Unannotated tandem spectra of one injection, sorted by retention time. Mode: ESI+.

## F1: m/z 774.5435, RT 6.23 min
186.125|1.00
244.169|0.61
117.087|0.49
771.515|0.47
447.289|0.44
175.136|0.44
215.147|0.43
273.189|0.42
302.203|0.40
233.174|0.35
772.007|0.35
157.103|0.34
360.251|0.32
621.423|0.31
679.456|0.28
506.347|0.26
389.262|0.24
101.094|0.23
505.356|0.23
99.075|0.22
564.404|0.21
387.238|0.20
390.249|0.19
564.375|0.19
619.407|0.19
772.531|0.18
177.118|0.17
677.447|0.17
87.049|0.17
214.130|0.17
272.178|0.17
738.511|0.17
487.320|0.16
503.313|0.16
563.368|0.15
157.120|0.15

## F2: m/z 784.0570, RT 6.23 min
215.147|1.00
365.133|0.95
366.136|0.84
282.199|0.70
274.192|0.56
639.507|0.54
157.103|0.53
781.190|0.53
185.115|0.47
421.002|0.47
655.018|0.47
163.013|0.46
273.187|0.46
402.719|0.46
472.060|0.44
506.335|0.42
302.205|0.40
622.457|0.40
217.119|0.39
331.195|0.39
578.629|0.39
115.968|0.35
225.047|0.35
303.711|0.35
337.106|0.35
647.288|0.35
737.308|0.35
244.170|0.33

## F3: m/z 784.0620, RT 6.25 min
244.170|1.00
365.137|0.68
337.108|0.62
423.301|0.55
516.971|0.46
667.083|0.46
83.084|0.45
420.516|0.45
394.361|0.44
473.304|0.44
99.071|0.41
272.209|0.41
438.325|0.41
186.125|0.38
157.102|0.37
180.101|0.37
781.126|0.37
784.053|0.37
273.194|0.35
704.964|0.35
330.215|0.34
621.430|0.34
693.524|0.34
175.092|0.32
299.730|0.32
330.848|0.32
474.221|0.32
621.401|0.31
722.439|0.31
777.049|0.31
781.026|0.31
446.240|0.30
659.666|0.30
184.888|0.28
447.288|0.28
515.980|0.28

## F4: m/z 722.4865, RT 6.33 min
663.454|1.00
607.389|0.54
551.332|0.40
664.461|0.35
685.438|0.25
608.393|0.22
233.175|0.15
117.088|0.13
175.131|0.11
665.466|0.11
439.202|0.10
552.336|0.09
137.103|0.08
495.274|0.08
553.340|0.07
115.074|0.05
439.229|0.05
440.210|0.05
663.387|0.05
327.078|0.05
302.205|0.04
425.309|0.04
99.079|0.04
253.195|0.04
708.656|0.04
367.316|0.04
233.077|0.03
157.126|0.03
551.256|0.03
101.094|0.03
191.068|0.03
609.406|0.03
665.522|0.03
375.118|0.03
663.800|0.03
496.272|0.03

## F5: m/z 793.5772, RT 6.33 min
175.131|1.00
233.174|0.46
137.106|0.26
101.094|0.24
117.086|0.23
115.076|0.21
291.217|0.20
99.079|0.18
262.200|0.18
176.137|0.13
337.110|0.11
166.127|0.11
330.850|0.11
430.889|0.10
559.365|0.10
637.469|0.10
233.015|0.09
309.230|0.09
483.354|0.09
291.714|0.09
646.965|0.09
300.221|0.09
407.296|0.09
600.436|0.09
711.492|0.08
97.058|0.08
234.185|0.08
319.207|0.08
791.134|0.08
791.790|0.08
157.120|0.07
173.119|0.07
266.831|0.07
367.275|0.07
449.314|0.07
543.392|0.07

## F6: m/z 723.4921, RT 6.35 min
663.455|1.00
607.391|0.46
664.456|0.45
551.329|0.31
685.437|0.30
495.268|0.23
665.462|0.13
608.390|0.13
552.334|0.11
439.210|0.11
686.434|0.09
233.172|0.05
496.275|0.04
440.207|0.04
383.136|0.04
553.326|0.03
609.395|0.03
291.721|0.03
337.108|0.03
687.443|0.03
251.049|0.03
497.273|0.03
115.072|0.02
664.380|0.02
117.088|0.02
604.513|0.02
686.607|0.02
101.093|0.02
113.017|0.02
610.399|0.02
151.111|0.02
721.064|0.02
123.008|0.02
157.114|0.02
533.388|0.02
649.543|0.02

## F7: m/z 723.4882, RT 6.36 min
663.455|1.00
607.390|0.46
664.458|0.41
685.435|0.34
551.331|0.22
495.264|0.15
665.457|0.15
608.393|0.14
686.442|0.12
552.332|0.10
496.269|0.05
663.388|0.04
439.209|0.04
609.392|0.03
663.323|0.03
327.074|0.03
440.209|0.03
664.538|0.02
608.460|0.02
307.115|0.02
383.150|0.02
687.439|0.02
117.087|0.02
552.291|0.02
663.556|0.02
291.224|0.02
666.467|0.02
553.331|0.01
137.108|0.01
552.390|0.01
441.216|0.01
683.480|0.01
596.856|0.01
350.273|0.01
363.173|0.01
553.424|0.01

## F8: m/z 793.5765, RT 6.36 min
175.134|1.00
233.176|0.81
204.156|0.57
137.109|0.56
117.090|0.54
291.220|0.48
262.203|0.47
157.120|0.37
99.077|0.28
166.128|0.28
115.075|0.27
251.180|0.25
425.302|0.23
483.352|0.21
289.204|0.21
367.273|0.20
173.117|0.19
87.044|0.19
378.278|0.18
215.163|0.17
320.235|0.16
195.149|0.16
349.256|0.15
465.350|0.13
116.082|0.13
90.976|0.12
755.346|0.12
599.443|0.12
234.168|0.12
267.841|0.12
263.202|0.11
523.893|0.11
115.967|0.10
118.093|0.10
159.138|0.10
407.307|0.10

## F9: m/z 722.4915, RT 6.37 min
663.454|1.00
664.458|0.51
607.392|0.27
685.435|0.21
551.331|0.21
495.267|0.15
608.395|0.13
665.459|0.12
686.430|0.06
552.334|0.06
439.207|0.05
383.137|0.03
496.270|0.03
609.397|0.03
233.173|0.02
327.077|0.02
175.133|0.02
115.073|0.02
440.197|0.02
553.336|0.02
117.087|0.02
663.336|0.01
666.447|0.01
195.149|0.01
137.106|0.01

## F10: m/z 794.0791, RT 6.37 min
233.176|1.00
175.132|1.00
117.087|0.59
204.153|0.40
99.078|0.40
115.072|0.36
291.216|0.31
224.168|0.26
291.717|0.26
166.124|0.22
101.094|0.20
349.261|0.20
137.105|0.19
108.090|0.19
463.327|0.19
87.041|0.18
607.399|0.17
755.331|0.17
551.339|0.16
367.266|0.16
253.186|0.15
483.356|0.15
426.311|0.13
599.456|0.13
262.199|0.12
258.187|0.11
337.104|0.11
541.409|0.11
406.292|0.11
756.344|0.11
251.184|0.10
755.392|0.10
271.700|0.10
119.096|0.09
320.243|0.09
773.582|0.09

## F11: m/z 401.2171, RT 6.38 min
352.681|1.00
353.673|0.72
399.310|0.44
353.185|0.42
378.004|0.28
379.001|0.25
367.993|0.23
115.969|0.19
163.074|0.19
360.703|0.17
326.986|0.16
389.708|0.16
390.704|0.15
357.987|0.14
354.170|0.13
358.996|0.13
349.984|0.11
385.675|0.10
268.940|0.10
262.056|0.09
350.199|0.09
117.964|0.09
212.036|0.09
334.832|0.09
373.196|0.09
125.060|0.09
169.116|0.09
154.958|0.08
283.270|0.08
357.002|0.08
238.145|0.08
315.173|0.08
391.711|0.08
96.083|0.08
327.244|0.08
399.346|0.08

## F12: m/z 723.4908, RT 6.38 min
663.453|1.00
664.457|0.44
607.388|0.30
685.434|0.28
551.328|0.25
495.266|0.17
608.401|0.11
665.464|0.09
552.333|0.06
686.447|0.06
609.398|0.05
439.208|0.04
383.139|0.03
440.211|0.02
496.273|0.02
666.464|0.02
327.078|0.02
687.441|0.02
108.088|0.02
175.130|0.01
384.149|0.01
608.328|0.01
328.083|0.01

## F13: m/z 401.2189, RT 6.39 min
352.679|1.00
353.180|0.33
353.675|0.32
354.179|0.29
357.991|0.20
389.708|0.20
379.004|0.17
399.313|0.17
117.955|0.10
115.958|0.10
352.138|0.09
361.198|0.09
341.410|0.08
373.692|0.08
378.015|0.08
303.953|0.08
369.994|0.08
349.983|0.07
199.072|0.07
352.043|0.07
337.988|0.07
352.838|0.07
368.005|0.07
85.098|0.06
327.987|0.06
336.816|0.06
352.979|0.06
354.678|0.06
163.075|0.06
280.063|0.06
350.845|0.06
377.011|0.06
319.978|0.06
297.972|0.05
355.186|0.05
306.829|0.05

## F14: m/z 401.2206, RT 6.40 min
352.680|1.00
353.179|0.62
354.179|0.49
353.679|0.34
399.309|0.31
378.004|0.22
346.998|0.18
354.670|0.17
367.998|0.14
347.994|0.14
360.189|0.14
199.086|0.12
163.075|0.11
117.957|0.10
380.824|0.09
318.984|0.09
344.705|0.09
396.941|0.09
351.952|0.09
376.999|0.09
389.698|0.09
151.977|0.08
262.056|0.08
305.989|0.08
368.999|0.08
357.990|0.07
299.157|0.07
360.692|0.07
387.008|0.07
367.002|0.07
381.311|0.07
399.243|0.06
119.954|0.06
127.956|0.06
135.086|0.06
222.016|0.06

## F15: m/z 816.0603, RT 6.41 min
816.061|1.00
814.550|0.14
813.094|0.06
371.102|0.06
157.109|0.05
151.086|0.05
813.585|0.05
663.460|0.05
117.090|0.05
812.611|0.05
243.194|0.05
150.096|0.04
405.035|0.03
429.099|0.03
814.444|0.03
756.281|0.03
563.385|0.03
795.537|0.03
814.090|0.03
281.062|0.03
351.731|0.03
744.555|0.03
430.091|0.03
505.093|0.03
749.403|0.03
503.117|0.03
564.381|0.03
681.449|0.03
795.592|0.03
153.107|0.03
811.150|0.03
314.729|0.03
473.287|0.03
373.092|0.03
445.126|0.03
154.120|0.02

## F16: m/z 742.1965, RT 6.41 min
299.061|1.00
503.107|0.73
359.023|0.36
415.033|0.31
355.077|0.29
239.096|0.27
117.090|0.24
505.115|0.24
281.050|0.22
429.090|0.22
356.067|0.19
300.065|0.18
416.054|0.17
282.047|0.17
221.086|0.16
167.054|0.15
342.022|0.13
607.391|0.13
349.281|0.12
241.101|0.12
419.028|0.11
475.010|0.11
641.419|0.11
663.439|0.11
341.022|0.10
433.298|0.10
430.107|0.10
495.319|0.10
496.360|0.10
371.128|0.09
165.076|0.09
506.115|0.09
343.008|0.08
349.057|0.08
424.352|0.08
477.331|0.08

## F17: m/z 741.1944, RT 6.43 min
299.063|1.00
359.031|0.37
239.093|0.31
281.050|0.31
355.072|0.29
503.106|0.29
429.091|0.27
300.064|0.21
225.042|0.19
356.076|0.17
360.029|0.16
415.044|0.15
504.112|0.14
167.056|0.12
505.108|0.12
431.090|0.12
149.045|0.12
341.023|0.11
416.045|0.11
301.063|0.10
285.010|0.10
361.026|0.08
430.087|0.08
431.129|0.08
227.040|0.07
344.980|0.07
342.012|0.06
433.291|0.06
240.092|0.06
267.002|0.06
221.078|0.06
326.968|0.06
226.044|0.05
434.300|0.05
445.112|0.05
303.054|0.05

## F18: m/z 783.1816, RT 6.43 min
781.190|1.00
783.185|0.85
607.392|0.17
137.105|0.14
781.120|0.14
338.106|0.13
195.147|0.13
358.076|0.13
663.451|0.13
356.076|0.12
663.408|0.11
233.173|0.11
664.481|0.10
301.067|0.10
361.038|0.09
355.073|0.08
270.074|0.08
365.141|0.08
445.137|0.07
521.126|0.07
160.980|0.07
108.084|0.07
117.088|0.07
123.089|0.06
345.012|0.06
780.494|0.06
208.030|0.06
613.009|0.06
357.083|0.06
434.098|0.06
273.143|0.05
418.970|0.05
446.128|0.05
375.098|0.05
505.103|0.05
554.322|0.05

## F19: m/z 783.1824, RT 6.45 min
781.188|1.00
663.454|0.31
783.180|0.30
337.107|0.24
124.084|0.14
551.334|0.11
374.108|0.11
447.121|0.10
206.143|0.10
125.091|0.09
338.111|0.09
123.087|0.09
361.032|0.09
432.081|0.08
108.083|0.07
299.059|0.07
332.010|0.07
667.300|0.07
225.034|0.06
511.994|0.06
531.381|0.06
233.167|0.06
369.014|0.06
542.339|0.06
607.391|0.06
137.105|0.06
359.031|0.06
339.274|0.06
117.958|0.05
253.905|0.05
522.125|0.05
718.040|0.05
781.567|0.05
358.082|0.05
438.291|0.05
647.415|0.05

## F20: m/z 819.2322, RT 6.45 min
815.556|1.00
816.062|0.93
816.557|0.47
371.102|0.34
355.068|0.34
503.115|0.20
429.088|0.19
281.054|0.18
817.074|0.15
297.086|0.12
337.108|0.11
357.075|0.11
445.135|0.10
519.141|0.10
765.214|0.10
207.034|0.10
99.066|0.10
360.032|0.10
415.038|0.10
166.124|0.09
175.138|0.09
373.098|0.09
137.105|0.08
356.084|0.08
285.026|0.08
299.061|0.08
430.089|0.08
554.369|0.08
815.890|0.07
816.630|0.07
149.087|0.07
156.085|0.07
467.314|0.07
817.501|0.07
372.107|0.07
815.967|0.07

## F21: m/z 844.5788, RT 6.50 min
844.576|1.00
842.106|0.32
842.610|0.19
291.219|0.12
139.081|0.12
826.014|0.11
244.165|0.09
506.402|0.09
215.148|0.09
374.146|0.09
599.011|0.09
669.620|0.09
99.079|0.09
115.067|0.08
337.116|0.08
754.143|0.08
195.110|0.08
351.095|0.08
834.088|0.08
818.889|0.07
469.070|0.07
584.032|0.07
615.359|0.07
156.991|0.07
233.077|0.07
332.097|0.07
403.010|0.07
447.293|0.07
527.196|0.07
591.763|0.07
632.453|0.07
419.233|0.06
841.753|0.06
235.182|0.06
563.237|0.06
644.028|0.06

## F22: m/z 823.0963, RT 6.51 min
117.089|1.00
175.132|0.73
291.216|0.55
233.177|0.49
108.084|0.48
166.128|0.48
262.197|0.45
101.093|0.34
320.242|0.30
115.073|0.29
407.299|0.27
204.155|0.25
87.038|0.24
425.314|0.23
137.103|0.23
99.078|0.18
157.121|0.17
317.212|0.17
349.258|0.17
195.148|0.15
252.190|0.14
622.021|0.14
483.346|0.14
159.136|0.13
349.757|0.11
224.168|0.09
320.735|0.09
389.258|0.09
205.168|0.09
657.481|0.09
253.177|0.08
474.342|0.08
159.092|0.08
215.140|0.08
217.147|0.08
494.375|0.08

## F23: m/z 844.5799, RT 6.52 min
844.577|1.00
337.112|0.08
842.609|0.06
186.126|0.06
661.752|0.05
690.517|0.05
291.214|0.05
231.037|0.04
744.506|0.04
621.429|0.04
389.248|0.04
663.542|0.04
671.117|0.04
261.221|0.04
313.197|0.04
841.907|0.04
183.113|0.04
215.142|0.04
529.170|0.04
719.090|0.04
738.475|0.04
282.057|0.03
333.141|0.03
371.831|0.03
546.364|0.03
704.314|0.03
828.712|0.03
374.776|0.03
841.048|0.03
841.576|0.03
385.240|0.03
538.192|0.03
650.042|0.03
736.967|0.03
561.065|0.03
356.049|0.03

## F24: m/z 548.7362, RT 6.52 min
166.129|1.00
108.084|0.62
233.181|0.58
546.497|0.50
175.134|0.47
117.082|0.36
97.085|0.33
298.340|0.33
211.148|0.32
204.156|0.31
157.109|0.29
335.266|0.28
185.038|0.26
117.103|0.25
447.927|0.24
246.999|0.22
159.143|0.21
201.032|0.21
239.239|0.21
288.853|0.21
174.123|0.20
218.158|0.19
483.363|0.19
545.417|0.19
162.102|0.18
290.150|0.18
305.134|0.18
464.908|0.18
528.490|0.18
455.981|0.17
410.144|0.17
483.958|0.17
228.994|0.16
365.138|0.16
367.279|0.16
393.988|0.16

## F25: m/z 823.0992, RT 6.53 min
233.176|1.00
291.218|0.61
115.073|0.57
166.126|0.54
175.131|0.50
195.149|0.42
117.088|0.42
349.264|0.42
137.105|0.36
204.150|0.35
157.121|0.28
108.083|0.28
262.205|0.27
320.238|0.24
224.171|0.22
99.078|0.20
292.222|0.20
483.357|0.18
320.736|0.18
407.302|0.17
367.269|0.16
484.357|0.16
234.184|0.15
263.202|0.12
425.302|0.10
101.091|0.10
287.683|0.10
291.721|0.10
426.322|0.10
173.118|0.09
251.190|0.09
177.142|0.09
541.423|0.09
372.094|0.08
159.137|0.08
168.821|0.08

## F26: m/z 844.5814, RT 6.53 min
844.577|1.00
842.591|0.10
842.116|0.07
390.264|0.06
186.123|0.05
322.206|0.05
563.373|0.04
337.111|0.04
679.458|0.04
476.838|0.04
837.720|0.04
183.018|0.04
840.392|0.04
435.089|0.04
561.386|0.04
195.808|0.04
411.768|0.04
475.674|0.03
680.466|0.03
156.989|0.03
159.993|0.03
173.115|0.03
243.158|0.03
505.365|0.03
532.715|0.03
552.299|0.03
557.667|0.03
694.259|0.03
834.099|0.03
836.924|0.03
99.078|0.03
303.216|0.03
189.011|0.03
645.358|0.03
649.995|0.03
449.228|0.03

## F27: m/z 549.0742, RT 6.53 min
233.176|1.00
175.130|0.69
137.103|0.65
117.085|0.62
195.142|0.44
166.118|0.40
533.499|0.40
309.219|0.39
337.107|0.39
338.104|0.39
348.195|0.38
435.049|0.38
266.010|0.35
468.384|0.34
108.072|0.32
295.026|0.32
547.331|0.32
146.112|0.31
359.168|0.30
363.723|0.30
87.039|0.29
421.211|0.29
236.113|0.27
271.037|0.27
546.495|0.27
478.284|0.26
538.894|0.26
541.409|0.26
235.129|0.25
299.296|0.25
299.344|0.25
99.077|0.24
329.029|0.24
368.272|0.24
508.976|0.24
204.152|0.22

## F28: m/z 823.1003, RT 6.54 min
233.175|1.00
175.132|0.86
117.088|0.51
204.154|0.38
291.219|0.32
108.084|0.32
166.128|0.31
101.094|0.25
137.106|0.24
320.239|0.24
291.717|0.21
99.076|0.20
195.147|0.20
262.199|0.19
157.119|0.18
300.222|0.17
115.075|0.14
337.102|0.13
87.042|0.13
349.257|0.12
231.157|0.12
483.358|0.11
263.201|0.11
349.773|0.10
234.176|0.09
407.307|0.09
715.528|0.09
425.315|0.09
133.087|0.08
292.220|0.08
378.782|0.08
215.166|0.08
378.282|0.08
159.140|0.07
173.129|0.07
309.229|0.07

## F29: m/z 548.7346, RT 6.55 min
108.084|1.00
175.132|0.95
233.177|0.63
117.090|0.53
298.348|0.41
231.155|0.37
541.391|0.26
373.748|0.25
494.003|0.24
115.074|0.23
471.046|0.23
528.445|0.23
383.166|0.22
511.376|0.21
175.081|0.19
486.505|0.19
158.124|0.19
278.246|0.19
101.041|0.18
166.123|0.18
408.796|0.18
455.239|0.18
467.683|0.18
483.359|0.18
529.948|0.18
234.181|0.17
421.260|0.17
467.960|0.17
118.087|0.16
381.188|0.16
475.998|0.16
329.156|0.15
381.804|0.15
426.321|0.15
208.976|0.14
175.003|0.14

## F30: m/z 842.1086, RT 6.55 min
186.117|1.00
738.523|0.83
756.013|0.80
337.144|0.78
273.218|0.76
282.211|0.76
812.912|0.73
834.128|0.66
751.161|0.63
337.112|0.61
438.933|0.61
679.465|0.61
251.081|0.59
335.875|0.59
545.353|0.56
591.662|0.56
840.238|0.56
840.564|0.56
674.508|0.54
840.082|0.54
350.264|0.49
564.385|0.49
677.404|0.49
704.013|0.49
837.705|0.49
396.182|0.46
469.803|0.46
290.033|0.44

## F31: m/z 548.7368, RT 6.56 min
108.084|1.00
137.104|0.54
233.177|0.47
117.089|0.34
175.132|0.26
367.272|0.26
291.223|0.23
529.285|0.21
337.108|0.19
166.127|0.18
546.502|0.16
545.373|0.16
146.113|0.15
82.994|0.14
101.091|0.13
243.032|0.13
390.243|0.13
229.989|0.12
504.119|0.12
545.988|0.12
245.153|0.11
305.139|0.11
157.119|0.11
377.304|0.11
423.013|0.11
488.391|0.11
493.209|0.11
509.876|0.11
340.131|0.10
400.050|0.10
409.115|0.10
453.136|0.10
484.372|0.10
505.028|0.10
167.069|0.10
311.173|0.10

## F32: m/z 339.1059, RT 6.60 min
337.107|1.00
83.080|0.02
282.287|0.01
321.319|0.01
339.111|0.01
337.206|0.01
198.184|0.01
212.196|0.01

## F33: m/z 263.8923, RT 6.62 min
262.136|1.00
219.186|0.13
220.873|0.12
228.053|0.11
261.133|0.10
222.859|0.08
197.044|0.08
117.953|0.08
261.887|0.08
170.973|0.07
217.882|0.07
251.917|0.07
105.030|0.07
235.883|0.07
236.897|0.07
148.946|0.06
224.863|0.06
244.884|0.06
257.886|0.06
213.038|0.06
251.892|0.06
212.885|0.05

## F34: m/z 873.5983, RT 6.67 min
873.604|1.00
870.611|0.13
871.604|0.13
302.211|0.08
854.242|0.08
871.085|0.08
448.004|0.06
733.058|0.06
101.095|0.06
244.164|0.06
870.679|0.06
186.123|0.05
312.030|0.05
787.036|0.05
185.003|0.05
356.154|0.05
657.465|0.05
708.533|0.05
233.176|0.05
395.003|0.05
603.073|0.05
829.843|0.05
158.985|0.05
338.099|0.05
463.061|0.05
871.137|0.05
190.892|0.04
266.131|0.04
445.242|0.04
833.952|0.04
174.075|0.04
592.409|0.04
718.482|0.04
779.860|0.04
840.027|0.04
373.099|0.04

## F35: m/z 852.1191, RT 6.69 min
233.177|1.00
117.087|0.50
137.104|0.48
175.133|0.39
291.215|0.26
231.159|0.25
99.080|0.25
320.236|0.24
157.122|0.20
483.348|0.20
108.084|0.20
166.129|0.18
253.189|0.18
234.179|0.16
715.525|0.15
367.277|0.14
337.103|0.13
158.130|0.12
204.145|0.12
262.198|0.12
216.174|0.11
425.314|0.11
271.213|0.10
541.386|0.10
349.262|0.09
816.214|0.09
262.174|0.08
271.709|0.08
804.560|0.08
101.091|0.08
290.204|0.08
291.725|0.08
546.114|0.08
81.060|0.07
354.223|0.07
407.299|0.07

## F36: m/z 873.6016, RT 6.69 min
873.603|1.00
871.627|0.10
243.154|0.09
101.092|0.08
206.140|0.08
652.997|0.07
97.063|0.07
555.407|0.06
868.781|0.06
835.043|0.06
496.333|0.06
871.115|0.06
214.139|0.06
244.169|0.06
285.796|0.06
299.062|0.06
516.069|0.06
864.777|0.06
267.177|0.05
337.085|0.05
175.135|0.05
519.949|0.05
621.435|0.05
679.470|0.05
309.139|0.05
280.858|0.04
830.899|0.04
302.202|0.04
445.216|0.04
546.873|0.04
619.406|0.04
862.603|0.04
870.624|0.04
158.988|0.04
447.287|0.04
587.146|0.04

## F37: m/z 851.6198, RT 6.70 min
233.177|1.00
291.215|0.80
117.089|0.73
108.085|0.70
175.130|0.68
262.200|0.62
101.095|0.49
115.073|0.45
320.233|0.43
349.256|0.39
166.128|0.36
137.109|0.31
157.121|0.26
195.147|0.24
204.159|0.22
99.076|0.22
176.135|0.20
159.136|0.17
425.320|0.17
320.753|0.17
186.125|0.16
503.342|0.16
224.166|0.15
231.161|0.15
292.226|0.13
367.272|0.12
87.041|0.11
231.856|0.11
291.738|0.11
378.282|0.11
200.122|0.10
263.196|0.09
814.872|0.09
639.476|0.08
321.240|0.08
786.912|0.08

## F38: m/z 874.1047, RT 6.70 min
874.104|1.00
872.601|0.12
233.174|0.09
737.513|0.06
264.183|0.06
447.295|0.06
470.953|0.05
563.374|0.05
557.177|0.05
523.443|0.05
186.128|0.04
871.802|0.04
482.043|0.04
505.343|0.04
588.313|0.04
621.418|0.04
872.131|0.04
708.500|0.04
764.971|0.04
822.349|0.04
319.195|0.04
592.890|0.04
607.392|0.04
787.982|0.04
195.137|0.03
591.923|0.03
208.146|0.03
307.194|0.03
709.335|0.03
807.020|0.03
175.130|0.03
319.102|0.03
337.118|0.03
727.985|0.03
842.296|0.03
273.003|0.03

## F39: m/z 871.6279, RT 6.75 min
871.620|1.00
621.416|0.73
337.104|0.66
233.186|0.64
574.087|0.50
769.024|0.47
244.167|0.43
87.046|0.41
534.971|0.41
658.644|0.41
102.093|0.40
419.205|0.40
371.236|0.39
247.027|0.37
441.284|0.37
441.394|0.37
339.732|0.34
754.493|0.34
267.155|0.33
563.453|0.33
710.101|0.33
865.036|0.33
343.245|0.30
411.090|0.30
702.872|0.30
251.171|0.29
447.288|0.29
558.038|0.29
837.327|0.29
869.198|0.26
175.136|0.24
271.215|0.24
538.175|0.23
723.033|0.23
769.093|0.23
786.971|0.23

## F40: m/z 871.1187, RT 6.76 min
186.122|1.00
389.267|0.77
505.330|0.68
816.589|0.61
871.125|0.61
355.076|0.58
737.512|0.56
244.168|0.53
422.999|0.50
137.103|0.48
157.106|0.47
867.116|0.45
420.062|0.44
309.193|0.42
237.884|0.41
331.230|0.41
526.929|0.41
808.987|0.41
760.022|0.39
622.426|0.36
662.530|0.36
869.135|0.36
337.098|0.35
738.501|0.35
757.565|0.35
379.150|0.33
590.728|0.33
786.990|0.33
557.485|0.32
565.349|0.32
561.414|0.30
650.623|0.30
776.520|0.30
796.538|0.30
208.110|0.29
555.256|0.29

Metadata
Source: Homo sapiens
MS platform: maXis
Study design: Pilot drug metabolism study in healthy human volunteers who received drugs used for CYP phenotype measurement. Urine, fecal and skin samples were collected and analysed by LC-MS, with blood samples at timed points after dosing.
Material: feces
Clinical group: healthy
Title: DrugMetabolism
Keywords: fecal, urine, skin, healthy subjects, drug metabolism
